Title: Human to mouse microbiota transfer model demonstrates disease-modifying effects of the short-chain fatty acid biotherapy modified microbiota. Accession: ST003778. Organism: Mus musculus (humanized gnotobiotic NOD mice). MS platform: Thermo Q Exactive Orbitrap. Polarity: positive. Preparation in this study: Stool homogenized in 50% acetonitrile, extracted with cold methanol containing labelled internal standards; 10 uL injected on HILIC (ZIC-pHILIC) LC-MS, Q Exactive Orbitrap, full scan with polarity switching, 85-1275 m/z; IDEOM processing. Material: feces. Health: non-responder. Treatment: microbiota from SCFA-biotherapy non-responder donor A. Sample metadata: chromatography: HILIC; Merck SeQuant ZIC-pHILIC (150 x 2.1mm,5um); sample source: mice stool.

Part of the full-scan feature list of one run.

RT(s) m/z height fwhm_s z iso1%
505 218.0928 2.3e6 18 - -
505 274.1411 2.2e6 14 - -
505 209.0563 1.7e6 17 - -
505 177.0762 1.3e6 11 - -
505 187.0606 1.2e6 24 - -
506 241.1180 3.9e6 35 - -
506 324.1585 2.4e6 43 - -
506 201.1478 2.3e6 34 - -
506 217.0708 2.1e6 20 - -
506 219.1057 1.5e6 15 - -
506 395.2022 1.4e6 29 - -
506 195.0859 1.3e6 31 - -
506 306.0979 1.3e6 56 - -
506 364.1604 1.2e6 14 - -
507 243.0868 5.2e6 32 - -
507 298.1417 1.6e6 47 - -
508 178.1076 4.0e6 15 - -
508 505.2955 3.8e6 24 - -
508 278.1605 2.8e6 38 - -
508 417.2712 1.9e6 37 - -
509 317.1138 1.4e6 39 - -
509 365.1354 1.3e6 47 - -
509 402.2906 1.2e6 33 - -
509 293.0638 1.0e6 23 - -
510 258.1090 2.3e6 17 - -
510 238.0827 2.2e6 16 - -
510 357.1658 1.6e6 76 - -
510 433.1341 1.3e6 26 - -
510 317.1830 1.1e6 30 - -
511 330.1545 1.7e6 46 - -
511 288.1570 1.1e6 18 - -
512 184.0974 4.7e6 18 - -
512 336.1572 2.7e6 20 - -
512 256.0649 2.4e6 19 - -
512 157.0864 1.6e6 34 - -
512 470.2144 1.1e6 38 - -
513 152.0709 4.2e6 19 - -
513 337.1529 2.1e6 27 - -
513 453.1946 1.1e6 39 - -
513 162.0765 1.3e6 29 - -
513 351.1763 1.1e6 34 - -
514 255.0977 1.7e6 19 - -
514 441.1880 1.3e6 33 - -
514 426.1745 1.0e6 6 - -
515 268.1299 2.9e6 17 - -
515 388.1595 2.2e6 55 - -
515 287.1607 1.5e6 75 - -
515 387.1558 1.5e6 30 - -
515 154.0866 1.3e6 26 - -
515 465.1892 1.3e6 24 - -
515 118.0865 1.2e6 37 - -
515 345.1457 1.0e6 26 - -
516 251.1028 5.3e6 24 - -
516 308.1621 2.5e6 18 - -
516 334.1496 2.1e6 26 - -
516 166.0504 1.7e6 16 - -
516 374.2845 1.5e6 38 - -
516 338.1829 1.4e6 11 - -
516 310.0909 1.3e6 45 - -
516 315.1706 1.3e6 10 - -
516 335.1600 1.3e6 26 - -
516 237.0969 1.1e6 24 - -
516 354.1550 1.1e6 36 - -
516 380.1553 1.0e6 22 - -
517 245.0595 3.2e6 14 - -
517 289.1183 2.4e6 14 - -
518 250.0934 2.5e6 19 - -
518 218.0487 1.6e6 12 - -
518 290.1370 1.5e6 20 - -
518 335.1243 1.3e6 40 - -
518 361.1706 1.3e6 8 - -
518 358.1092 1.2e6 16 - -
519 203.0921 2.1e6 30 - -
519 429.1658 1.2e6 15 - -
519 265.1383 1.1e6 11 - -
520 129.0549 1.5e6 40 - -
520 406.1708 1.4e6 53 - -
521 134.0815 4.6e6 19 - -
521 170.0927 3.3e6 17 - -
521 362.1820 3.3e6 26 - -
521 180.0751 2.0e6 13 - -
521 115.0868 1.6e6 13 - -
521 364.1390 1.2e6 32 - -
521 219.0977 1.2e6 33 - -
521 242.1389 1.1e6 6 - -
522 141.0662 4.5e6 14 - -
522 188.0382 1.6e6 19 - -
522 318.1178 1.1e6 70 - -
522 427.1786 1.0e6 10 - -
523 214.1192 5.2e6 24 - -
523 216.0983 3.5e6 15 - -
523 179.0820 2.1e6 24 - -
523 191.0821 1.7e6 18 - -
523 238.1288 1.4e6 34 - -
523 197.1292 1.1e6 15 - -
523 276.1447 4.2e6 49 - -
523 280.1549 2.1e6 20 - -
523 298.1488 2.0e6 14 - -
523 381.1380 1.6e6 28 - -
523 458.3349 1.6e6 33 - -
523 221.1219 1.1e6 28 - -
523 313.1766 1.1e6 24 - -
523 181.0977 1.1e6 15 - -
523 336.1284 1.0e6 24 - -
524 284.1489 4.3e6 57 - -
524 216.0697 3.0e6 12 - -
524 382.1138 3.0e6 21 - -
524 268.1045 1.6e6 13 - -
525 246.1454 4.4e6 35 - -
525 199.1084 3.6e6 17 - -
525 317.0808 1.2e6 16 - -
525 359.1610 1.1e6 17 - -
525 196.1080 1.1e6 16 - -
526 286.1412 4.9e6 34 - -
526 503.2799 2.5e6 21 - -
526 283.0796 1.5e6 46 - -
526 658.4152 1.4e6 19 - -
526 407.1923 1.4e6 30 - -
527 410.1296 3.0e6 16 1 27
527 272.1250 1.5e6 26 - -
527 168.1024 1.4e6 17 - -
527 344.1980 1.4e6 21 - -
527 203.0557 1.3e6 16 - -
527 220.0977 1.1e6 10 - -
527 411.1783 1.0e6 5 - -
528 281.0774 3.2e6 28 - -
528 229.0982 2.4e6 15 - -
528 448.2185 1.7e6 13 - -
528 126.0916 1.3e6 24 - -
528 507.2564 1.2e6 13 - -
528 331.1496 1.1e6 19 - -
529 225.1237 4.4e6 18 - -
529 278.1249 4.0e6 68 - -
529 396.1668 1.1e6 26 - -
529 153.0550 1.0e6 19 - -
530 273.1171 1.8e6 20 - -
530 317.1348 1.1e6 21 - -
531 435.2359 2.9e6 20 - -
531 214.0715 1.9e6 21 - -
532 245.1500 1.0e6 29 - -
532 187.1447 1.6e6 51 - -
532 298.1416 1.4e6 16 - -
532 244.0986 1.3e6 12 - -
532 334.1768 1.1e6 13 - -
532 123.0443 1.0e6 33 - -
533 215.1394 3.7e6 34 - -
533 343.1523 2.6e6 41 - -
533 360.1290 1.4e6 35 - -
534 204.0872 4.8e6 15 - -
534 136.0760 1.7e6 15 - -
534 465.2718 1.5e6 19 - -
535 204.0443 1.8e6 15 - -
536 301.1390 2.5e6 53 - -
536 330.1182 2.5e6 24 - -
536 331.1294 1.7e6 69 - -
536 279.0956 1.6e6 20 - -
536 232.0817 1.6e6 24 - -
536 276.0870 1.6e6 27 - -
536 304.0824 1.1e6 15 - -
536 364.1873 1.1e6 15 - -
537 238.0937 2.3e6 16 - -
537 260.0924 2.2e6 21 - -
537 432.1505 1.1e6 10 - -
538 300.1207 3.9e6 15 1 21
538 185.0815 1.3e6 74 - -
539 192.0774 1.2e6 22 - -
539 246.1238 1.1e6 19 - -
540 255.1455 1.8e6 17 - -
540 166.1079 1.8e6 11 - -
540 252.1438 1.5e6 29 - -
540 382.2080 1.3e6 27 - -
540 149.0812 1.2e6 10 - -
542 385.1808 1.9e6 18 - -
542 333.1447 1.8e6 22 - -
542 393.2503 1.6e6 19 - -
542 318.0983 1.2e6 17 - -
543 231.1138 2.2e6 18 - -
543 191.0821 1.5e6 17 - -
544 99.0554 2.5e6 13 - -
544 210.0878 2.2e6 18 - -
544 240.1347 2.1e6 14 - -
544 332.1605 1.6e6 13 - -
544 178.0868 1.5e6 19 - -
545 308.1974 4.9e6 18 - -
545 234.0770 4.9e6 35 - -
545 316.1386 3.5e6 60 - -
545 230.0483 2.7e6 16 - -
545 391.2377 2.1e6 25 - -
545 400.1596 1.9e6 65 - -
545 350.1240 1.2e6 34 - -
545 330.1821 1.1e6 25 - -
546 234.1341 4.2e6 26 - -
546 117.0548 3.6e6 29 - -
546 289.2126 2.8e6 19 - -
546 357.1822 2.0e6 12 - -
546 190.0717 1.4e6 29 - -
546 294.1344 1.3e6 25 - -
546 380.1820 1.1e6 32 - -
546 394.1976 1.1e6 41 - -
547 208.0644 4.7e6 38 - -
547 210.1131 3.8e6 29 - -
547 209.1025 2.8e6 34 - -
547 351.1552 2.5e6 35 - -
547 369.1652 2.4e6 34 - -
547 345.0877 2.2e6 21 - -
547 298.1475 2.0e6 27 - -
547 305.1505 1.4e6 91 - -
547 114.0551 1.3e6 31 - -
547 263.1025 1.3e6 31 - -
547 380.1556 1.0e6 20 - -
548 376.1597 2.6e6 25 - -
548 253.1551 1.5e6 17 - -
548 315.6861 1.2e6 17 - -
548 297.1810 1.1e6 17 - -
549 208.0835 2.4e6 21 - -
549 349.1603 2.2e6 35 - -
549 180.0860 1.7e6 17 - -
549 421.1614 1.4e6 50 - -
549 362.2072 1.3e6 23 - -
549 277.0859 1.3e6 25 - -
549 271.1006 1.1e6 14 - -
549 348.1653 1.0e6 25 - -
550 349.1402 2.6e6 25 - -
550 203.1030 2.5e6 26 - -
550 220.1084 1.8e6 29 - -
550 296.1624 1.7e6 20 - -
550 324.1594 1.6e6 10 - -
550 363.7293 1.4e6 19 - -
550 180.1153 1.3e6 5 - -
550 470.2131 1.3e6 5 - -
550 180.0890 1.1e6 7 - -
551 382.1501 1.6e6 25 - -
551 359.1976 1.2e6 8 - -
551 282.1545 1.1e6 18 - -
551 368.2181 1.0e6 17 - -
552 264.1225 1.8e6 18 - -
552 194.1399 1.5e6 16 - -
552 383.1469 1.3e6 14 - -
552 168.1024 1.3e6 14 - -
552 317.1704 1.1e6 25 - -
552 164.0922 5.2e6 22 - -
552 336.1921 2.1e6 20 - -
552 726.4514 1.8e6 18 - -
552 159.0768 1.7e6 21 - -
552 291.1326 1.0e6 6 - -
553 186.1242 1.7e6 24 - -
553 182.1085 1.5e6 13 - -
554 239.1227 2.3e6 20 - -
554 173.0813 2.0e6 24 - -
554 255.0978 1.6e6 47 - -
554 146.0603 1.4e6 14 - -
554 285.1443 1.0e6 29 - -
555 171.0769 5.2e6 19 - -
555 322.1439 4.8e6 22 - -
555 286.1075 3.5e6 21 - -
555 338.1720 1.9e6 13 - -
555 365.1346 1.2e6 7 - -
556 150.1128 3.0e6 17 - -
556 338.1222 2.9e6 47 - -
556 212.1286 2.0e6 14 - -
556 218.0817 1.6e6 17 - -
556 238.1442 1.5e6 13 - -
556 293.1866 1.3e6 16 - -
556 371.1823 1.2e6 8 - -
556 354.1547 1.0e6 10 - -
557 286.1421 3.5e6 15 - -
557 216.0698 3.4e6 12 - -
557 99.0442 2.6e6 19 - -
557 362.1441 1.5e6 90 - -
557 155.0706 1.3e6 30 - -
557 302.1597 1.1e6 28 - -
558 208.1185 4.1e6 16 - -
558 217.1080 2.4e6 26 - -
558 269.1495 2.3e6 29 - -
558 293.1111 2.3e6 16 - -
558 334.1290 2.2e6 23 - -
558 232.0611 1.4e6 14 - -
558 293.7003 1.3e6 14 - -
558 262.0807 1.1e6 19 - -
558 169.0692 1.1e6 20 - -
559 253.0932 2.2e6 19 - -
559 366.2132 1.4e6 16 - -
559 275.0754 1.3e6 14 - -
559 210.1237 1.0e6 26 - -
559 336.1077 1.0e6 5 - -
560 360.1654 5.3e6 113 - -
560 293.1499 2.0e6 18 - -
560 215.0815 1.7e6 20 - -
560 444.3186 1.3e6 36 - -
560 250.0716 1.2e6 24 - -
560 427.1706 1.1e6 13 - -
561 172.1085 4.3e6 15 - -
561 284.1254 4.2e6 55 - -
561 257.1499 2.2e6 17 - -
561 276.1592 1.9e6 15 - -
561 327.1271 1.6e6 34 - -
561 270.1178 1.5e6 13 - -
562 111.0441 4.0e6 18 - -
562 215.1246 1.6e6 5 - -
562 153.0550 1.1e6 14 - -
562 291.1081 5.3e6 17 - -
562 409.1727 2.5e6 15 - -
562 354.2027 2.1e6 28 - -
562 241.1551 1.9e6 15 - -
562 586.3932 1.5e6 17 - -
562 158.1180 1.3e6 24 - -
562 321.1572 1.2e6 13 - -
562 616.1867 1.1e6 23 - -
563 282.1200 3.6e6 28 - -
563 218.0927 1.9e6 16 - -
563 267.1206 1.7e6 18 - -
563 243.1066 1.6e6 35 - -
563 430.3028 1.1e6 35 - -
564 252.1085 2.7e6 22 - -
564 364.1857 1.0e6 5 - -
565 387.2721 2.5e6 29 - -
565 169.0500 1.5e6 16 - -
565 406.2087 1.0e6 20 - -
566 278.0888 4.9e6 19 - -
566 252.1235 3.9e6 55 - -
566 183.0851 1.9e6 15 - -
566 309.0964 1.7e6 11 - -
566 241.0709 1.6e6 19 - -
566 245.1384 1.1e6 21 - -
566 408.1411 1.1e6 26 - -
566 223.1445 1.1e6 6 - -
567 334.0929 3.2e6 16 - -
567 313.0899 2.6e6 19 - -
567 175.1083 2.2e6 19 - -
567 186.1130 1.9e6 21 - -
567 227.1281 1.7e6 16 - -
567 209.1180 1.2e6 17 - -
567 382.2078 1.1e6 12 - -
567 291.0866 1.0e6 12 - -
568 187.0719 4.3e6 14 - -
568 278.1025 2.4e6 44 - -
568 364.1389 1.5e6 23 - -
568 126.0665 1.5e6 13 - -
568 451.1671 1.1e6 16 - -
569 324.1444 4.9e6 45 - -
569 225.1238 3.9e6 16 - -
569 332.1337 2.5e6 143 - -
569 224.1035 2.5e6 20 - -
569 394.1619 1.7e6 21 - -
569 233.0924 1.4e6 22 - -
569 201.0763 1.1e6 65 - -
570 352.1401 2.1e6 16 - -
570 455.1171 1.7e6 15 - -
570 347.1576 1.4e6 45 - -
570 385.1396 1.2e6 29 - -
571 152.0710 3.7e6 15 - -
571 304.1029 1.2e6 44 - -
572 387.1761 5.2e6 42 - -
572 450.1604 5.0e6 15 - -
572 386.1437 1.9e6 47 - -
572 396.1918 1.8e6 20 - -
572 233.1133 1.4e6 19 - -
572 167.0762 1.4e6 14 - -
572 244.0818 1.8e6 47 - -
573 112.0395 2.9e6 14 - -
573 259.1127 2.7e6 21 - -
573 245.1500 2.3e6 19 - -
573 310.1496 2.0e6 25 - -
573 364.1601 1.9e6 33 - -
574 288.1244 2.8e6 25 - -
574 341.1343 1.7e6 27 - -
574 481.3030 1.5e6 20 - -
574 162.1128 1.3e6 8 - -
574 233.0661 1.1e6 10 - -
576 342.1342 1.3e6 24 - -
576 367.1682 1.2e6 9 - -
576 268.1546 1.1e6 24 - -
576 350.1239 1.1e6 18 - -
576 153.0550 1.1e6 15 - -
577 213.1239 4.5e6 20 - -
577 264.1100 3.8e6 29 - -
577 309.1446 3.5e6 25 - -
577 205.1188 3.2e6 26 - -
577 350.1445 2.3e6 20 - -
577 171.1132 2.2e6 34 - -
577 390.1875 1.6e6 13 - -
577 418.1709 1.5e6 16 - -
577 249.0858 1.5e6 95 - -
577 210.1240 1.5e6 15 - -
577 383.1462 1.1e6 9 - -
577 352.1228 1.1e6 11 - -
577 310.1138 1.0e6 25 - -
577 310.1774 1.0e6 20 - -
578 278.0644 1.4e6 22 - -
578 166.0503 1.3e6 34 - -
578 225.0764 1.3e6 104 - -
578 374.2062 1.2e6 15 - -
578 215.1395 1.0e6 19 - -
579 292.1657 1.9e6 12 - -
579 320.1975 1.4e6 30 - -
580 238.0827 4.9e6 18 - -
580 254.1243 3.6e6 78 - -
580 294.1811 3.0e6 21 - -
580 235.1086 2.3e6 24 - -
580 180.1368 1.4e6 15 - -
